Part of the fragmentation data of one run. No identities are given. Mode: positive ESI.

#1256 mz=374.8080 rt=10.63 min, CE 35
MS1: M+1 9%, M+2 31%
mz,intensity
290.796,100

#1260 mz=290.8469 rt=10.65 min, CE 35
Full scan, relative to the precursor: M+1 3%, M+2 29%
mz,intensity
122.976,2
206.845,100

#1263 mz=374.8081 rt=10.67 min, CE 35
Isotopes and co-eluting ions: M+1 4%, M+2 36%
mz,intensity
290.729,100

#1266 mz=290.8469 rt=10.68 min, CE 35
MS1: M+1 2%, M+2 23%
mz,intensity
122.909,2
206.833,100

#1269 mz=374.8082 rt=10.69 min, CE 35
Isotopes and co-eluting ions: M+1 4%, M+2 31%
mz,intensity
290.750,100

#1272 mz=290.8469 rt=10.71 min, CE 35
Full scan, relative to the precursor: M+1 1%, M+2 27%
mz,intensity
122.948,2
206.840,100

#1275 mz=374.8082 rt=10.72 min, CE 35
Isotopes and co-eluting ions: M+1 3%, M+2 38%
mz,intensity
290.794,100

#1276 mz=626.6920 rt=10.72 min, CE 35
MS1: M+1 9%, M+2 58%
mz,intensity
290.867,2
458.675,16
542.535,100

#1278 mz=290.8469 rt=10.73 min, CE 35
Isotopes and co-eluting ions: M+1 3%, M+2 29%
mz,intensity
122.828,2
206.821,100

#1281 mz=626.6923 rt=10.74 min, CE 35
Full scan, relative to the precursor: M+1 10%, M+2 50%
mz,intensity
290.898,2
458.569,18
542.520,100

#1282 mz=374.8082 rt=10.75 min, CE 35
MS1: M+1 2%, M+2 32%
mz,intensity
290.759,100

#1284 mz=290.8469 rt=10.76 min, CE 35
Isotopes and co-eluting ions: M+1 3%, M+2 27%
mz,intensity
122.921,2
206.830,100

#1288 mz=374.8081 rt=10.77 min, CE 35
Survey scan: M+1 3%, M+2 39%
mz,intensity
290.760,100

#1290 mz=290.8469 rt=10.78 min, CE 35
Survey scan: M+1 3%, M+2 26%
mz,intensity
122.824,2
206.827,100

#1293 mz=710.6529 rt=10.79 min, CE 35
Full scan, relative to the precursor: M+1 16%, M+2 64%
mz,intensity
290.869,2
458.679,24
542.648,100
625.921,4
626.568,24

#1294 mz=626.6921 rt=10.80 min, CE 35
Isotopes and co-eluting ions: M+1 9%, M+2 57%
mz,intensity
290.807,2
458.680,15
542.619,100

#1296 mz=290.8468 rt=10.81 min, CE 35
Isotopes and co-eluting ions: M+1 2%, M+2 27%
mz,intensity
122.902,2
206.797,100

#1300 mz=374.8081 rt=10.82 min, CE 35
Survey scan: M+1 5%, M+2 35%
mz,intensity
290.732,100

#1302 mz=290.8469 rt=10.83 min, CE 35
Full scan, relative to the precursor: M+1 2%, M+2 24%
mz,intensity
122.908,2
206.848,100

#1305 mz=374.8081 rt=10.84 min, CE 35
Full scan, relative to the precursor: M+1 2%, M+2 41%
mz,intensity
290.847,100

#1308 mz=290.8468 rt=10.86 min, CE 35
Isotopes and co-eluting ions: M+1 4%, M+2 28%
mz,intensity
122.825,2
206.807,100

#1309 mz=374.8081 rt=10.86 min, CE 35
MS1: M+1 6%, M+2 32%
mz,intensity
214.852,2
290.820,100

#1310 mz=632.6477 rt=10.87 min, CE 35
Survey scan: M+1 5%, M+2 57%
mz,intensity
380.744,7
548.534,100

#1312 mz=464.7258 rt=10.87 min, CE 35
mz,intensity
380.722,100

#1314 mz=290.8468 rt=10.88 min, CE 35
mz,intensity
122.927,3
206.874,100

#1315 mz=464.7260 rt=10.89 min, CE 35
mz,intensity
380.768,100

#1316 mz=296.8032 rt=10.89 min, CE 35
mz,intensity
212.821,100

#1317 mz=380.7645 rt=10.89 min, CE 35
mz,intensity
296.809,100

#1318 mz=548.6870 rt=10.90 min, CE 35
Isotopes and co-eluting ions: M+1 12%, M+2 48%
mz,intensity
290.819,5
296.802,8
380.826,100
462.670,2
506.693,2

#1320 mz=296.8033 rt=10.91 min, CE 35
mz,intensity
212.826,100

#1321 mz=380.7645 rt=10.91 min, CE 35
mz,intensity
212.949,2
296.790,100

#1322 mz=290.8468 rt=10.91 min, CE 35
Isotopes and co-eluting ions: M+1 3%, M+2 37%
mz,intensity
122.908,2
206.848,100

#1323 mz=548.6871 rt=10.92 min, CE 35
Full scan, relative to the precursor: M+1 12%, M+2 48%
mz,intensity
290.811,6
296.818,7
380.821,100
465.278,3
506.552,3

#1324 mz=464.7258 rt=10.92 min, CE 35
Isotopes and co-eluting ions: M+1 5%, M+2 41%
mz,intensity
380.744,100

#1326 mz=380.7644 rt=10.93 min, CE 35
mz,intensity
296.781,100

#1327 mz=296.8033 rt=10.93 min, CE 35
mz,intensity
212.849,100

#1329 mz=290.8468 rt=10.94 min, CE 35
mz,intensity
122.942,3
206.790,100

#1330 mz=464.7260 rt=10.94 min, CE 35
mz,intensity
380.733,100

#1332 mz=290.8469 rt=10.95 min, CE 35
mz,intensity
122.853,2
206.839,100

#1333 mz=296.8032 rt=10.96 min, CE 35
mz,intensity
212.820,100

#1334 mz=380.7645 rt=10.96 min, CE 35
mz,intensity
296.788,100

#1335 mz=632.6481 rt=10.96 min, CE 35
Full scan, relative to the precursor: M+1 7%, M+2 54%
mz,intensity
380.816,7
464.738,33
548.540,100

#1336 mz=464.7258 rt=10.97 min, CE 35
mz,intensity
380.756,100

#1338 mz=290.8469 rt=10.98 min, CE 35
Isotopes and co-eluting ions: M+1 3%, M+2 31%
mz,intensity
122.932,2
206.846,100

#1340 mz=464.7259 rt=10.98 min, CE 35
mz,intensity
380.741,100

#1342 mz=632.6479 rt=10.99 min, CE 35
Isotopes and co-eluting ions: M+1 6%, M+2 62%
mz,intensity
380.742,8
548.551,100

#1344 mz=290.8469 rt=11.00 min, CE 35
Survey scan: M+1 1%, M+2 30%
mz,intensity
122.820,2
206.837,100

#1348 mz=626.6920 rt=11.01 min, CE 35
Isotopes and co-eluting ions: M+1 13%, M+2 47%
mz,intensity
458.667,14
542.547,100

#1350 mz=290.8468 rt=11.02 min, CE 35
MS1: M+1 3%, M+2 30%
mz,intensity
122.815,2
206.778,100

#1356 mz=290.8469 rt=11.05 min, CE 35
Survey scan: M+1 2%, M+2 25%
mz,intensity
122.922,2
206.820,100

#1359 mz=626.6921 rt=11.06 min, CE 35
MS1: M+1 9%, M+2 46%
mz,intensity
290.849,2
458.677,15
520.692,2
542.601,100

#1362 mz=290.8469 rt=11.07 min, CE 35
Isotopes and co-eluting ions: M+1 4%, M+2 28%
mz,intensity
122.928,2
206.846,100

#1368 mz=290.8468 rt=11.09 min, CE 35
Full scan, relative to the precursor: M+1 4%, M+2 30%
mz,intensity
122.894,2
206.792,100

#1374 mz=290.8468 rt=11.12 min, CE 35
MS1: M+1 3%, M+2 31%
mz,intensity
122.916,2
206.798,100

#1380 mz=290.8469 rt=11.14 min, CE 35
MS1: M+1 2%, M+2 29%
mz,intensity
122.944,2
206.821,100

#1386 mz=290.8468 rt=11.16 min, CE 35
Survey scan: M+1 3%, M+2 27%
mz,intensity
122.937,3
206.801,100

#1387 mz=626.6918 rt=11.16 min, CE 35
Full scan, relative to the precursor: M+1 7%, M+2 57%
mz,intensity
458.708,17
520.603,3
542.555,100

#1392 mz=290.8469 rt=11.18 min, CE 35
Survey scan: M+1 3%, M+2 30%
mz,intensity
122.942,2
206.804,100

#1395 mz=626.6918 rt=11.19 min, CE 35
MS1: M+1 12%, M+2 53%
mz,intensity
290.852,3
458.734,14
520.696,2
542.606,100

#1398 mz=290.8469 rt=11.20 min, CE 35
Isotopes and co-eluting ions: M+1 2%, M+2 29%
mz,intensity
122.897,2
206.831,100

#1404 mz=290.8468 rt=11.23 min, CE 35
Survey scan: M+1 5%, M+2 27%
mz,intensity
122.948,3
206.920,100

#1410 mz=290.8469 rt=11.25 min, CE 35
mz,intensity
122.907,3
206.842,100

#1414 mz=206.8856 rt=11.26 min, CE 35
mz,intensity
122.839,100

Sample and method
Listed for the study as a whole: Petroselinum crispum, blank sample
Acquired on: LTQ-FT (Thermo Fisher Scientific)
Run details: tissue: shoot; cultivar: Paramount; treatment: cultivation shelf grown, 15N labeled; organism: Petroselinum crispum
Title: LC-MS analysis of parsley
